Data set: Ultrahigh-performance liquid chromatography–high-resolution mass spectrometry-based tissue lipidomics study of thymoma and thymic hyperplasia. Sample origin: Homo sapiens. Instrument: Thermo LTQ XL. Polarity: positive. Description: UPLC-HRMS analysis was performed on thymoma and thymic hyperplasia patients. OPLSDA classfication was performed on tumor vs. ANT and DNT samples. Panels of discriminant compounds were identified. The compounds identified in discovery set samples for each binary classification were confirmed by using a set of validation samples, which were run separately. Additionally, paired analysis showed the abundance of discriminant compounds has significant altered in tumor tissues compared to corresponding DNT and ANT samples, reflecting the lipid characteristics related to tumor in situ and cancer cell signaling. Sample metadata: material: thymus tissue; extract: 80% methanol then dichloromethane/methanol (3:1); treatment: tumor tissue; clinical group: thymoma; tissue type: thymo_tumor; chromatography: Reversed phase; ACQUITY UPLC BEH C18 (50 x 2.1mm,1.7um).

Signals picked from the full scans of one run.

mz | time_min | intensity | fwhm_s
780.583 | 5.41 | 5.8e3 | 7
734.567 | 5.43 | 3.2e4 | 8
826.593 | 5.43 | 2.8e4 | 8
752.577 | 5.43 | 1.0e4 | 5
704.521 | 5.45 | 7.0e4 | 12
689.558 | 5.45 | 5.3e4 | 6
727.573 | 5.45 | 5.0e4 | 6
672.539 | 5.45 | 3.4e4 | 5
792.550 | 5.45 | 2.4e4 | 9
338.341 | 5.45 | 1.6e4 | 15
536.502 | 5.45 | 1.4e4 | 6
198.700 | 5.45 | 5.4e3 | 9
384.346 | 5.47 | 5.4e4 | 23
788.521 | 5.47 | 5.0e4 | 11
1177.675 | 5.47 | 1.1e4 | 13
502.314 | 5.47 | 5.9e3 | 28
134.986 | 5.48 | 1.2e4 | 5
488.392 | 5.48 | 7.4e3 | 20
1175.699 | 5.48 | 6.3e3 | 15
122.081 | 5.50 | 3.3e4 | 13
312.016 | 5.50 | 1.5e4 | 14
356.940 | 5.50 | 1.2e4 | 12
221.060 | 5.52 | 1.4e4 | 34
307.054 | 5.52 | 1.3e4 | 11
725.282 | 5.52 | 7.7e3 | 8
218.060 | 5.52 | 6.1e3 | 13
198.703 | 5.52 | 5.5e3 | 17
265.008 | 5.53 | 3.9e4 | 12
283.018 | 5.53 | 2.8e4 | 12
251.143 | 5.53 | 2.6e4 | 12
105.042 | 5.53 | 2.5e4 | 8
223.148 | 5.53 | 2.5e4 | 10
487.038 | 5.53 | 2.0e4 | 13
379.000 | 5.53 | 1.5e4 | 17
305.078 | 5.53 | 1.5e4 | 12
806.496 | 5.53 | 1.0e4 | 11
806.680 | 5.53 | 8.1e3 | 8
806.449 | 5.53 | 7.8e3 | 12
259.966 | 5.53 | 7.3e3 | 11
336.007 | 5.53 | 6.4e3 | 13
231.970 | 5.53 | 5.9e3 | 12
102.091 | 5.55 | 3.7e4 | 185
505.758 | 5.55 | 1.7e4 | 7
922.535 | 5.55 | 1.6e4 | 8
428.387 | 5.55 | 1.1e4 | 12
194.060 | 5.55 | 1.1e4 | 11
265.195 | 5.55 | 9.9e3 | 12
287.073 | 5.55 | 8.7e3 | 14
191.085 | 5.55 | 8.0e3 | 10
201.008 | 5.55 | 8.0e3 | 12
398.986 | 5.55 | 6.1e3 | 13
189.102 | 5.55 | 6.1e3 | 13
842.049 | 5.55 | 5.4e3 | 4
371.070 | 5.55 | 5.3e3 | 6
384.934 | 5.57 | 2.6e4 | 15
386.377 | 5.57 | 2.0e4 | 9
807.537 | 5.57 | 1.9e4 | 10
807.604 | 5.57 | 1.7e4 | 11
136.061 | 5.57 | 1.1e4 | 20
908.536 | 5.57 | 8.4e3 | 4
834.524 | 5.57 | 6.5e3 | 14
181.101 | 5.57 | 5.3e3 | 12
267.982 | 5.58 | 4.3e4 | 14
759.561 | 5.58 | 1.1e4 | 25
584.559 | 5.58 | 1.0e4 | 8
325.065 | 5.58 | 7.4e3 | 11
875.542 | 5.58 | 7.1e3 | 6
886.040 | 5.58 | 6.2e3 | 6
861.543 | 5.58 | 5.3e3 | 4
806.649 | 5.60 | 9.3e3 | 12
201.645 | 5.60 | 7.8e3 | 13
806.685 | 5.60 | 6.5e3 | 4
806.594 | 5.61 | 4.0e4 | 6
416.363 | 5.63 | 2.5e4 | 17
756.589 | 5.63 | 8.1e3 | 15
756.521 | 5.63 | 7.5e3 | 13
738.505 | 5.65 | 1.8e4 | 11
736.583 | 5.65 | 1.5e4 | 7
783.559 | 5.65 | 1.5e4 | 7
698.554 | 5.65 | 1.0e4 | 10
716.520 | 5.65 | 6.9e3 | 11
828.549 | 5.65 | 5.4e3 | 12
174.160 | 5.66 | 8.7e4 | 54
842.588 | 5.66 | 8.7e3 | 11
272.938 | 5.66 | 6.6e3 | 7
324.216 | 5.68 | 3.1e4 | 12
196.817 | 5.68 | 1.2e4 | 16
198.709 | 5.68 | 8.1e3 | 13
828.607 | 5.68 | 6.4e3 | 11
785.586 | 5.70 | 2.8e4 | 7
516.424 | 5.70 | 1.7e4 | 52
780.531 | 5.70 | 1.1e4 | 10
116.106 | 5.70 | 1.0e4 | 16
690.532 | 5.70 | 8.9e3 | 10
172.392 | 5.70 | 7.6e3 | 11
756.580 | 5.70 | 7.5e3 | 15
113.107 | 5.71 | 5.3e4 | 55
117.138 | 5.71 | 4.0e4 | 41
115.122 | 5.71 | 4.0e4 | 52
690.582 | 5.71 | 1.7e4 | 7
901.629 | 5.71 | 7.2e3 | 16
759.519 | 5.73 | 1.1e4 | 12
711.538 | 5.73 | 7.2e3 | 12
437.344 | 5.74 | 1.2e4 | 40
689.643 | 5.74 | 6.9e3 | 9
198.706 | 5.74 | 6.7e3 | 24
111.091 | 5.76 | 3.9e4 | 52
130.158 | 5.76 | 2.5e4 | 39
143.154 | 5.76 | 8.9e3 | 11
240.180 | 5.76 | 7.0e3 | 11
689.481 | 5.76 | 5.4e3 | 11
145.169 | 5.78 | 8.3e4 | 28
692.520 | 5.78 | 3.6e4 | 11
816.572 | 5.78 | 2.7e4 | 10
840.571 | 5.78 | 2.6e4 | 16
689.532 | 5.78 | 1.8e4 | 6
880.116 | 5.78 | 8.8e3 | 8
470.418 | 5.78 | 5.6e3 | 36
856.583 | 5.80 | 5.1e4 | 10
782.544 | 5.80 | 1.9e4 | 11
689.512 | 5.80 | 9.0e3 | 6
782.513 | 5.80 | 8.4e3 | 8
782.631 | 5.81 | 8.0e3 | 7
100.288 | 5.83 | 4.0e4 | 9
100.399 | 5.83 | 1.7e4 | 7
810.597 | 5.83 | 1.2e4 | 14
783.598 | 5.83 | 8.4e3 | 14
747.599 | 5.83 | 8.1e3 | 11
195.644 | 5.83 | 5.5e3 | 11
369.351 | 5.85 | 5.2e4 | 8
704.576 | 5.86 | 1.8e4 | 19
430.406 | 5.86 | 1.3e4 | 50
196.812 | 5.86 | 1.1e4 | 3
930.603 | 5.86 | 9.1e3 | 10
879.616 | 5.86 | 8.2e3 | 14
198.703 | 5.86 | 5.8e3 | 12
718.536 | 5.88 | 2.9e4 | 23
882.597 | 5.88 | 1.9e4 | 10
804.548 | 5.88 | 9.5e3 | 12
782.654 | 5.88 | 6.0e3 | 11
664.525 | 5.90 | 1.1e4 | 11
151.096 | 5.90 | 7.8e3 | 43
715.573 | 5.91 | 6.8e4 | 11
784.509 | 5.91 | 1.2e4 | 13
212.149 | 5.91 | 9.8e3 | 24
116.106 | 5.93 | 1.1e4 | 38
100.111 | 5.95 | 1.8e4 | 53
460.267 | 5.95 | 7.6e3 | 41
429.404 | 5.96 | 7.4e4 | 47
632.606 | 5.96 | 6.2e3 | 27
826.592 | 5.96 | 6.0e3 | 9
785.512 | 5.96 | 5.9e3 | 14
857.605 | 5.98 | 7.1e3 | 13
1155.732 | 5.98 | 5.6e3 | 10
928.587 | 6.00 | 1.7e4 | 12
660.638 | 6.00 | 1.5e4 | 51
810.524 | 6.02 | 1.6e4 | 17
624.414 | 6.02 | 6.7e3 | 8
1040.668 | 6.02 | 6.1e3 | 13
383.366 | 6.02 | 5.9e3 | 13
116.143 | 6.03 | 3.4e4 | 54
788.541 | 6.03 | 1.8e4 | 11
652.446 | 6.03 | 1.6e4 | 9
141.113 | 6.03 | 9.9e3 | 37
436.341 | 6.05 | 6.1e4 | 39
794.567 | 6.05 | 4.9e4 | 12
740.556 | 6.05 | 1.2e4 | 12
738.504 | 6.05 | 8.3e3 | 14
103.122 | 6.07 | 1.9e4 | 26
836.092 | 6.07 | 5.6e3 | 13
1192.798 | 6.09 | 8.0e3 | 9
530.345 | 6.11 | 1.4e4 | 40
125.107 | 6.12 | 2.4e4 | 51
822.597 | 6.12 | 1.3e4 | 11
767.575 | 6.12 | 6.5e3 | 20
814.555 | 6.12 | 5.8e3 | 12
631.494 | 6.14 | 3.9e4 | 7
240.268 | 6.16 | 5.6e4 | 8
586.436 | 6.16 | 1.4e4 | 8
241.252 | 6.16 | 1.1e4 | 8
760.509 | 6.16 | 1.1e4 | 13
139.122 | 6.16 | 1.1e4 | 41
772.525 | 6.16 | 9.8e3 | 11
661.641 | 6.16 | 6.9e3 | 43
283.299 | 6.18 | 1.6e4 | 7
196.812 | 6.18 | 7.9e3 | 12
790.572 | 6.21 | 1.0e4 | 11
842.586 | 6.21 | 9.8e3 | 13
687.557 | 6.21 | 5.3e3 | 8
740.521 | 6.25 | 6.6e4 | 10
572.487 | 6.25 | 3.7e4 | 10
544.455 | 6.25 | 3.2e4 | 21
806.438 | 6.25 | 5.7e3 | 14
686.555 | 6.26 | 1.3e4 | 9
786.525 | 6.26 | 7.4e3 | 16
878.615 | 6.26 | 7.4e3 | 9
848.612 | 6.26 | 7.1e3 | 10
266.284 | 6.26 | 6.1e3 | 11
820.580 | 6.26 | 5.5e3 | 14
807.606 | 6.28 | 1.4e4 | 13
807.534 | 6.30 | 1.7e4 | 8
764.556 | 6.30 | 1.4e4 | 12
196.816 | 6.30 | 9.7e3 | 25
201.645 | 6.30 | 8.2e3 | 12
545.458 | 6.30 | 7.3e3 | 34
806.607 | 6.31 | 3.0e4 | 12
806.529 | 6.31 | 1.9e4 | 15
828.548 | 6.31 | 1.6e4 | 9
922.534 | 6.31 | 1.1e4 | 9
806.670 | 6.31 | 7.4e3 | 9
806.595 | 6.33 | 4.9e4 | 12
790.537 | 6.33 | 1.4e4 | 11
809.604 | 6.33 | 9.4e3 | 11
718.580 | 6.33 | 6.6e3 | 11
764.541 | 6.35 | 1.1e4 | 11
1024.675 | 6.36 | 6.6e4 | 9
145.169 | 6.36 | 5.8e4 | 8
770.568 | 6.36 | 5.8e4 | 11
196.811 | 6.36 | 9.1e3 | 9
809.567 | 6.36 | 8.8e3 | 7
576.547 | 6.36 | 6.0e3 | 9
1041.701 | 6.38 | 1.2e4 | 11
691.573 | 6.38 | 1.1e4 | 10
708.508 | 6.38 | 6.0e3 | 11
1135.705 | 6.40 | 9.6e3 | 10
790.555 | 6.42 | 9.8e3 | 9
522.595 | 6.42 | 7.9e3 | 49
884.611 | 6.42 | 5.4e3 | 16
510.486 | 6.47 | 2.2e4 | 6
145.169 | 6.49 | 5.2e4 | 6
555.544 | 6.49 | 5.8e3 | 5
703.470 | 6.50 | 9.4e3 | 4
904.587 | 6.50 | 8.9e3 | 13
841.521 | 6.50 | 6.1e3 | 7
773.535 | 6.52 | 7.6e4 | 17
196.815 | 6.52 | 1.3e4 | 7
750.561 | 6.52 | 9.0e3 | 9
725.553 | 6.54 | 7.5e4 | 19
808.599 | 6.54 | 9.4e3 | 6
722.543 | 6.54 | 7.8e3 | 8
704.537 | 6.55 | 3.0e4 | 4
705.616 | 6.55 | 1.7e4 | 18
703.938 | 6.55 | 1.1e4 | 14
273.493 | 6.55 | 1.1e4 | 5
429.206 | 6.55 | 7.3e3 | 7
706.751 | 6.55 | 5.3e3 | 9
156.352 | 6.57 | 5.3e4 | 4
703.883 | 6.57 | 1.2e4 | 14
704.264 | 6.57 | 8.5e3 | 7
704.750 | 6.57 | 8.0e3 | 5
715.564 | 6.57 | 7.3e3 | 12
704.307 | 6.57 | 7.1e3 | 6
704.779 | 6.57 | 7.1e3 | 8
703.730 | 6.58 | 3.7e4 | 16
766.571 | 6.58 | 2.2e4 | 18
703.904 | 6.58 | 1.6e4 | 10
704.193 | 6.58 | 1.0e4 | 13
705.650 | 6.58 | 8.6e3 | 10
704.906 | 6.58 | 8.6e3 | 8
708.703 | 6.58 | 7.9e3 | 14
698.502 | 6.58 | 7.6e3 | 9
702.859 | 6.58 | 6.1e3 | 5
703.469 | 6.60 | 4.4e4 | 14
703.715 | 6.60 | 3.5e4 | 14
703.354 | 6.60 | 2.8e4 | 12
703.428 | 6.60 | 2.5e4 | 17
703.826 | 6.60 | 2.3e4 | 14
703.368 | 6.60 | 2.2e4 | 12
703.876 | 6.60 | 1.7e4 | 14
703.267 | 6.60 | 1.6e4 | 15
703.319 | 6.60 | 1.5e4 | 15
704.002 | 6.60 | 1.0e4 | 12
703.065 | 6.60 | 9.5e3 | 6
703.019 | 6.60 | 9.3e3 | 9
703.051 | 6.60 | 9.2e3 | 13
705.433 | 6.60 | 8.9e3 | 10
703.164 | 6.60 | 8.3e3 | 7
1066.831 | 6.61 | 3.4e4 | 13
176.021 | 6.61 | 3.2e4 | 13
703.841 | 6.61 | 2.2e4 | 15
703.304 | 6.61 | 2.2e4 | 13
703.915 | 6.61 | 1.8e4 | 8
703.284 | 6.61 | 1.7e4 | 14
703.890 | 6.61 | 1.7e4 | 13
703.241 | 6.61 | 1.5e4 | 14
704.025 | 6.61 | 1.4e4 | 11
705.860 | 6.61 | 1.3e4 | 10
704.094 | 6.61 | 1.2e4 | 12
704.298 | 6.61 | 1.2e4 | 11
703.171 | 6.61 | 1.1e4 | 14
704.213 | 6.61 | 1.1e4 | 13
698.188 | 6.61 | 9.4e3 | 17
704.942 | 6.61 | 9.2e3 | 9
705.345 | 6.61 | 9.2e3 | 5
703.141 | 6.61 | 9.1e3 | 14
709.026 | 6.61 | 9.1e3 | 16
703.061 | 6.61 | 8.4e3 | 8
703.157 | 6.61 | 8.4e3 | 13
705.357 | 6.61 | 8.1e3 | 15
704.186 | 6.61 | 8.1e3 | 6
705.972 | 6.61 | 7.9e3 | 14
315.330 | 6.61 | 6.7e3 | 14
701.580 | 6.61 | 6.6e3 | 9
702.966 | 6.61 | 6.5e3 | 9
705.956 | 6.61 | 6.3e3 | 9
705.078 | 6.61 | 5.8e3 | 6
706.113 | 6.61 | 5.5e3 | 14
156.352 | 6.63 | 7.6e4 | 5
175.896 | 6.63 | 4.5e4 | 18
707.553 | 6.63 | 4.0e4 | 11
703.854 | 6.63 | 2.3e4 | 10
703.819 | 6.63 | 2.1e4 | 12
703.325 | 6.63 | 2.1e4 | 8
176.146 | 6.63 | 1.9e4 | 18
198.699 | 6.63 | 1.6e4 | 8
703.995 | 6.63 | 1.3e4 | 12
703.128 | 6.63 | 1.2e4 | 8
429.197 | 6.63 | 1.2e4 | 12
704.152 | 6.63 | 1.1e4 | 11
703.149 | 6.63 | 1.1e4 | 8
703.115 | 6.63 | 1.0e4 | 6
704.172 | 6.63 | 1.0e4 | 10
704.088 | 6.63 | 1.0e4 | 6
705.799 | 6.63 | 7.7e3 | 11
198.696 | 6.63 | 7.5e3 | 23
702.761 | 6.63 | 5.5e3 | 16
685.564 | 6.64 | 2.7e4 | 16
716.552 | 6.64 | 2.3e4 | 12
703.862 | 6.64 | 1.7e4 | 15
703.255 | 6.64 | 1.6e4 | 13
705.747 | 6.64 | 1.4e4 | 16
702.574 | 6.64 | 1.3e4 | 13
703.204 | 6.64 | 1.3e4 | 12
704.038 | 6.64 | 1.1e4 | 9
704.010 | 6.64 | 1.1e4 | 18
704.073 | 6.64 | 1.0e4 | 15
703.987 | 6.64 | 1.0e4 | 13
775.542 | 6.64 | 9.4e3 | 11
704.917 | 6.64 | 9.1e3 | 9
702.923 | 6.64 | 7.0e3 | 10
703.643 | 6.66 | 6.9e4 | 16
703.502 | 6.66 | 6.1e4 | 12
716.050 | 6.66 | 5.5e4 | 15
703.227 | 6.66 | 1.7e4 | 9
703.932 | 6.66 | 1.7e4 | 11
703.953 | 6.66 | 1.6e4 | 10
703.922 | 6.66 | 1.5e4 | 13
704.422 | 6.66 | 1.5e4 | 16
703.247 | 6.66 | 1.4e4 | 16
703.297 | 6.66 | 1.4e4 | 11
703.967 | 6.66 | 1.3e4 | 12
704.247 | 6.66 | 1.3e4 | 10
703.292 | 6.66 | 1.2e4 | 14
704.166 | 6.66 | 1.0e4 | 8
704.827 | 6.66 | 9.9e3 | 11
704.145 | 6.66 | 9.2e3 | 15
703.036 | 6.66 | 8.4e3 | 12
705.422 | 6.66 | 7.6e3 | 13
705.778 | 6.66 | 6.3e3 | 16
706.320 | 6.66 | 5.7e3 | 7
703.458 | 6.68 | 4.2e4 | 11
707.581 | 6.68 | 3.2e4 | 16
703.311 | 6.68 | 2.4e4 | 13
703.347 | 6.68 | 2.3e4 | 14
703.333 | 6.68 | 2.2e4 | 10
1066.854 | 6.68 | 1.7e4 | 8
703.977 | 6.68 | 1.6e4 | 13
703.181 | 6.68 | 1.5e4 | 10
703.275 | 6.68 | 1.4e4 | 13
705.372 | 6.68 | 1.4e4 | 14
704.214 | 6.68 | 1.4e4 | 3
704.849 | 6.68 | 1.1e4 | 12
704.109 | 6.68 | 1.1e4 | 13
703.960 | 6.68 | 9.7e3 | 13
705.692 | 6.68 | 7.3e3 | 6
705.303 | 6.68 | 6.8e3 | 11
212.149 | 6.68 | 6.4e3 | 28
703.496 | 6.69 | 4.8e4 | 16
704.515 | 6.69 | 4.0e4 | 15
726.556 | 6.69 | 3.3e4 | 18
776.577 | 6.69 | 3.0e4 | 11
703.382 | 6.69 | 2.0e4 | 14
198.703 | 6.69 | 1.8e4 | 18
774.547 | 6.69 | 1.6e4 | 5
703.340 | 6.69 | 1.4e4 | 14
703.946 | 6.69 | 1.4e4 | 13
704.066 | 6.69 | 1.3e4 | 14
741.527 | 6.69 | 1.3e4 | 13
703.214 | 6.69 | 1.2e4 | 14
703.096 | 6.69 | 1.1e4 | 11
704.053 | 6.69 | 1.1e4 | 12
705.889 | 6.69 | 7.1e3 | 17
705.135 | 6.69 | 7.1e3 | 12
184.069 | 6.69 | 5.7e3 | 7
715.549 | 6.71 | 4.7e4 | 17
704.699 | 6.71 | 1.6e4 | 15
706.018 | 6.71 | 1.1e4 | 16
703.195 | 6.71 | 8.2e3 | 12
723.047 | 6.71 | 5.6e3 | 5
708.539 | 6.72 | 5.9e4 | 17
